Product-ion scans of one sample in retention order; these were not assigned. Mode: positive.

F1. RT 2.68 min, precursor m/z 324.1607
{272.131, 100.00} {273.132, 13.27} {120.079, 12.99} {200.148, 12.04} {112.086, 11.10} {213.083, 11.05} {255.107, 10.47} {183.122, 7.82} {229.150, 7.55} {84.079, 7.46} {185.088, 6.88} {183.147, 6.49} {227.112, 6.13} {141.101, 6.11} {212.100, 5.40} {110.071, 5.14} {244.138, 5.00} {269.144, 4.51}

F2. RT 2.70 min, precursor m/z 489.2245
{318.127, 100.00} {203.101, 39.89} {319.128, 22.39} {231.096, 16.08} {171.075, 15.86} {205.082, 13.44} {245.074, 12.08} {189.083, 9.33} {229.151, 9.27} {390.201, 6.40} {129.099, 5.32} {143.083, 5.30} {185.095, 5.00} {358.161, 4.35} {320.131, 4.24} {242.145, 4.19} {187.068, 3.97} {373.173, 3.95}

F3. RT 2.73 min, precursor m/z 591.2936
{332.146, 100.00} {591.297, 36.94} {251.151, 20.90} {223.158, 17.48} {235.094, 16.38} {185.092, 15.50} {333.148, 15.48} {110.071, 6.60} {224.164, 4.95} {424.720, 4.77} {284.126, 4.69} {361.196, 4.51} {431.213, 4.40} {314.133, 4.15} {334.150, 3.16} {411.734, 2.96} {148.060, 2.91} {157.099, 2.91}

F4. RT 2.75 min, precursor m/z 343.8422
{110.071, 100.00} {244.162, 38.53} {84.079, 32.40} {129.101, 31.64} {217.133, 22.67} {130.086, 21.78} {147.112, 17.85} {136.075, 17.07} {120.081, 14.50} {341.181, 13.94} {155.091, 12.38} {266.160, 11.61} {245.166, 9.31} {102.057, 7.38} {213.088, 7.38} {111.072, 7.35} {248.147, 6.70} {84.042, 5.85}

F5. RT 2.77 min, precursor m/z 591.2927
{332.142, 100.00} {223.156, 29.83} {591.291, 21.53} {157.097, 15.52} {251.147, 14.55} {333.150, 14.26} {187.106, 13.51} {185.089, 11.95} {388.191, 11.51} {243.120, 9.65} {217.117, 9.36} {171.071, 9.06} {235.096, 8.76} {431.214, 8.47} {474.247, 8.47} {186.088, 8.39} {203.103, 8.24} {228.137, 7.94}

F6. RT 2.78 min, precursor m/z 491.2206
{175.087, 100.00} {229.155, 58.74} {127.085, 53.47} {129.103, 44.87} {276.101, 41.02} {277.083, 26.90} {263.068, 25.63} {182.046, 24.61} {203.082, 24.37} {294.112, 24.37} {205.077, 21.29} {171.077, 21.06} {318.127, 20.51} {245.073, 19.32} {233.093, 18.77} {422.204, 15.30} {176.092, 15.06} {203.104, 12.23}

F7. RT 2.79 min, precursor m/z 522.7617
{332.144, 100.00} {235.090, 45.75} {185.091, 36.77} {242.149, 36.08} {157.096, 22.97} {472.241, 21.95} {148.058, 21.89} {86.096, 17.09} {333.148, 15.82} {314.131, 15.06} {129.102, 13.16} {318.125, 11.40} {444.248, 10.00} {240.132, 9.00} {225.122, 8.84} {344.140, 8.35} {167.080, 8.25} {431.216, 7.31}

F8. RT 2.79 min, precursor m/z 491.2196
{229.151, 100.00} {175.088, 46.29} {129.101, 38.06} {203.083, 35.74} {127.083, 28.56} {182.044, 24.37} {263.068, 22.50} {230.156, 18.53} {171.072, 15.87} {422.208, 15.75} {199.072, 14.11} {155.081, 13.88} {376.115, 13.15} {261.087, 11.79} {221.058, 11.27} {176.086, 11.22} {243.133, 10.82} {183.146, 9.41}

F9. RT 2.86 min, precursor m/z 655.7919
{229.153, 100.00} {175.089, 20.48} {357.176, 17.85} {230.159, 15.30} {199.067, 14.61} {256.089, 13.37} {647.282, 12.21} {127.053, 11.21} {204.085, 10.43} {219.102, 10.36} {244.123, 10.36} {148.060, 8.65} {183.150, 8.65} {321.118, 8.65} {485.232, 8.34} {533.224, 7.88} {203.083, 7.81} {320.186, 7.57}

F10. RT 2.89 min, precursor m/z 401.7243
{244.127, 100.00} {147.075, 60.30} {299.207, 35.72} {227.100, 25.83} {233.127, 25.54} {136.073, 23.86} {130.048, 20.91} {84.079, 20.67} {181.133, 19.95} {281.195, 18.27} {129.101, 15.59} {261.120, 14.99} {396.255, 12.87} {282.184, 10.42} {183.147, 10.14} {247.140, 9.82} {264.168, 9.01} {182.129, 7.77}

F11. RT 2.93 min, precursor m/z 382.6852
{244.161, 100.00} {217.133, 42.85} {196.061, 40.21} {195.073, 33.40} {167.081, 29.49} {147.109, 24.15} {84.078, 19.08} {226.145, 18.79} {178.043, 17.53} {140.074, 16.55} {185.094, 13.83} {139.082, 13.34} {264.130, 12.76} {127.085, 12.56} {130.046, 12.56} {245.158, 12.17} {130.087, 11.49} {120.079, 10.91}

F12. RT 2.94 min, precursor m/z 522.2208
{318.129, 100.00} {250.118, 20.69} {215.138, 20.01} {136.072, 13.56} {278.118, 12.79} {217.117, 11.43} {319.128, 11.43} {205.084, 10.41} {244.126, 10.03} {343.235, 7.76} {189.088, 7.42} {171.075, 7.21} {240.136, 6.65} {233.088, 6.10} {172.073, 5.12} {292.125, 5.04} {257.157, 4.82} {251.120, 4.61}

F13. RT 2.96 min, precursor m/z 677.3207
{244.128, 100.00} {187.143, 22.52} {233.126, 19.34} {215.134, 15.80} {247.128, 15.60} {245.132, 14.69} {293.114, 14.53} {201.122, 13.53} {187.107, 12.90} {182.080, 12.05} {259.096, 10.63} {431.217, 10.04} {504.247, 9.59} {165.048, 9.52} {247.102, 6.82} {268.169, 6.79} {513.285, 6.76} {229.121, 6.57}

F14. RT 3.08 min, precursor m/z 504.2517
{244.128, 100.00} {187.105, 75.54} {217.129, 23.39} {129.098, 20.04} {201.121, 18.98} {279.089, 16.97} {438.201, 16.39} {127.081, 15.44} {233.127, 14.38} {183.070, 14.10} {245.125, 13.71} {193.086, 13.43} {335.172, 11.79} {129.065, 11.60} {330.193, 11.32} {147.079, 10.45} {102.052, 10.16} {159.087, 9.97}

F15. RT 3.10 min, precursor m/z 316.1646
{272.134, 100.00} {213.087, 24.56} {200.151, 24.46} {183.125, 16.24} {255.110, 13.28} {227.112, 9.92} {273.135, 9.63} {112.087, 6.48} {140.079, 5.03} {195.080, 4.79} {185.089, 4.74} {141.103, 4.31} {149.058, 4.02} {106.054, 3.73} {168.061, 3.36} {104.051, 3.34} {214.087, 3.31} {229.150, 3.27}

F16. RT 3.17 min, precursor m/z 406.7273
{217.117, 100.00} {155.117, 52.98} {203.119, 44.73} {183.146, 41.38} {211.144, 35.42} {312.188, 32.37} {186.085, 30.74} {306.151, 22.19} {285.153, 21.92} {104.050, 16.89} {231.113, 15.31} {158.092, 13.23} {226.118, 11.76} {129.100, 11.65} {288.141, 11.37} {175.107, 11.21} {199.103, 10.17} {118.084, 10.06}

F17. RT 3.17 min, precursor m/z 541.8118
{244.129, 100.00} {279.090, 56.45} {245.129, 29.20} {147.074, 16.38} {280.094, 12.63} {263.138, 11.54} {201.120, 6.19} {129.101, 5.88} {136.072, 5.77} {130.048, 5.70} {530.292, 5.47} {216.098, 5.44} {301.073, 5.40} {240.166, 4.72} {105.068, 4.68} {169.128, 4.61} {327.201, 4.53} {216.134, 4.42}

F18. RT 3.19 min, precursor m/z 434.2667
{244.126, 100.00} {147.073, 37.84} {129.099, 27.20} {315.201, 26.46} {187.106, 21.61} {216.134, 20.32} {245.126, 15.03} {247.138, 14.83} {219.145, 13.89} {120.078, 13.70} {297.188, 13.65} {130.045, 13.21} {428.289, 12.52} {412.258, 11.83} {197.122, 11.68} {84.080, 10.50} {369.241, 10.06} {227.101, 9.57}

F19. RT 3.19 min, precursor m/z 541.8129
{244.128, 100.00} {147.075, 11.61} {279.091, 10.55} {245.130, 8.23} {227.100, 5.63} {216.130, 4.14} {530.288, 3.94} {216.095, 3.61} {512.285, 3.49} {84.081, 2.79} {263.135, 2.59} {130.053, 2.39} {286.137, 2.38} {129.107, 2.27} {217.134, 2.23} {201.120, 2.12} {205.119, 2.04} {254.111, 1.83}

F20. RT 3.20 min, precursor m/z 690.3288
{217.081, 100.00} {316.147, 36.28} {344.135, 25.81} {246.143, 23.95} {445.190, 23.21} {244.092, 22.84} {230.108, 22.17} {229.118, 21.44} {201.120, 20.54} {294.143, 20.40} {215.098, 17.44} {427.182, 17.44} {357.177, 16.85} {288.148, 14.78} {227.083, 14.49} {132.099, 14.20} {199.070, 13.89} {148.060, 12.12}

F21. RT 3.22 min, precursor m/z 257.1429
{110.070, 100.00} {235.113, 17.25} {120.077, 12.67} {223.154, 9.30} {166.058, 7.89} {178.127, 7.39} {245.127, 5.98} {234.116, 5.60} {217.109, 5.22} {156.077, 4.77} {195.095, 4.77} {111.002, 4.46} {207.137, 4.26} {117.072, 4.07} {195.134, 4.07} {112.077, 4.01} {163.110, 4.01} {137.101, 3.82}

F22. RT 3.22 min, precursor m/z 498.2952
{244.127, 100.00} {129.101, 17.97} {245.132, 12.99} {147.076, 9.80} {183.148, 9.48} {212.101, 8.91} {102.051, 8.22} {136.073, 7.63} {233.124, 7.53} {242.150, 6.99} {326.176, 6.89} {213.106, 6.68} {329.189, 6.62} {170.041, 6.57} {212.141, 6.52} {147.113, 6.41} {175.128, 6.41} {301.069, 6.26}

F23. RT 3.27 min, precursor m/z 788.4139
{788.416, 100.00} {227.103, 6.52} {166.064, 6.33} {231.092, 5.64} {283.147, 5.45} {433.163, 5.45} {772.377, 5.25} {244.126, 5.20} {515.295, 5.20} {228.135, 5.05} {472.260, 4.46} {784.396, 4.46} {638.638, 4.17} {226.127, 4.12} {184.077, 4.07} {231.116, 3.97} {589.291, 3.88} {359.193, 3.78}

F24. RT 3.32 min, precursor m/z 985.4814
{985.491, 100.00} {769.415, 40.28} {653.315, 26.15} {770.420, 21.39} {767.357, 17.54} {296.155, 10.86} {654.314, 10.69} {540.222, 8.77} {968.482, 8.72} {522.224, 8.44} {851.401, 8.37} {635.314, 6.85} {769.333, 6.79} {437.239, 6.51} {772.019, 6.45} {228.140, 6.28} {244.135, 6.17} {501.230, 6.11}

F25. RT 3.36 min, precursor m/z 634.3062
{357.212, 100.00} {147.076, 44.87} {231.095, 35.13} {248.125, 29.71} {203.100, 28.61} {245.074, 17.30} {358.216, 16.92} {130.050, 14.92} {211.141, 11.38} {230.112, 10.30} {183.149, 10.03} {133.060, 10.00} {185.164, 8.07} {213.087, 7.50} {249.162, 6.15} {101.070, 5.92} {241.083, 5.77} {340.186, 5.73}

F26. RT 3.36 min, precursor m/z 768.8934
{472.236, 100.00} {473.237, 22.07} {768.890, 20.46} {226.114, 14.11} {753.375, 12.98} {231.101, 11.27} {750.295, 11.18} {229.144, 10.51} {516.268, 10.23} {654.304, 9.94} {267.137, 9.85} {301.163, 9.38} {699.006, 9.38} {355.161, 9.28} {667.302, 9.28} {207.113, 9.09} {508.264, 9.00} {391.200, 8.71}

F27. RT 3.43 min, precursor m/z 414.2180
{120.079, 100.00} {129.100, 34.52} {244.128, 22.58} {226.118, 16.66} {331.163, 16.06} {116.066, 15.84} {313.154, 12.62} {331.245, 12.07} {203.143, 10.61} {267.146, 10.61} {121.083, 10.57} {295.142, 8.20} {155.082, 7.34} {86.099, 7.00} {84.079, 6.96} {183.150, 6.65} {131.103, 6.44} {198.121, 6.35}

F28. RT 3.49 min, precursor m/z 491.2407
{229.152, 100.00} {263.136, 46.73} {203.101, 16.42} {235.141, 15.22} {245.073, 13.77} {230.155, 13.20} {136.074, 10.95} {217.080, 6.60} {140.068, 5.83} {231.096, 5.03} {264.139, 5.02} {185.091, 4.61} {102.052, 3.75} {110.069, 3.38} {168.064, 3.24} {86.095, 3.09} {227.064, 3.08} {400.193, 3.06}

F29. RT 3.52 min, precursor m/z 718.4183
{244.126, 100.00} {245.110, 72.27} {169.130, 27.22} {504.244, 25.51} {408.173, 22.79} {197.123, 21.17} {310.215, 20.65} {213.159, 19.10} {505.248, 19.03} {409.287, 18.88} {185.164, 17.55} {311.136, 15.49} {410.278, 13.12} {231.096, 10.33} {204.092, 9.74} {612.339, 9.07} {716.338, 8.85} {229.152, 8.56}

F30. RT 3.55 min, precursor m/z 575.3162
{244.125, 100.00} {201.120, 36.11} {147.073, 21.72} {173.126, 18.91} {219.109, 16.30} {191.114, 14.11} {120.079, 12.95} {300.187, 12.74} {227.099, 8.67} {130.046, 8.52} {279.132, 7.40} {245.126, 6.43} {129.100, 6.25} {353.188, 6.00} {136.071, 5.98} {171.072, 4.50} {235.139, 4.29} {86.094, 4.00}

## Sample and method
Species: Mus musculus
MS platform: maXis
Preparation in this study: Fecal cultures exposed to bile acid conjugates, extracted, and analysed by LC-MS/MS on a Bruker maXis qTOF.
Treatment: Tyr-conjugated bile acid
Material: fecal culture
Method: LC-MS maXis
Dose: 50 uM
Study: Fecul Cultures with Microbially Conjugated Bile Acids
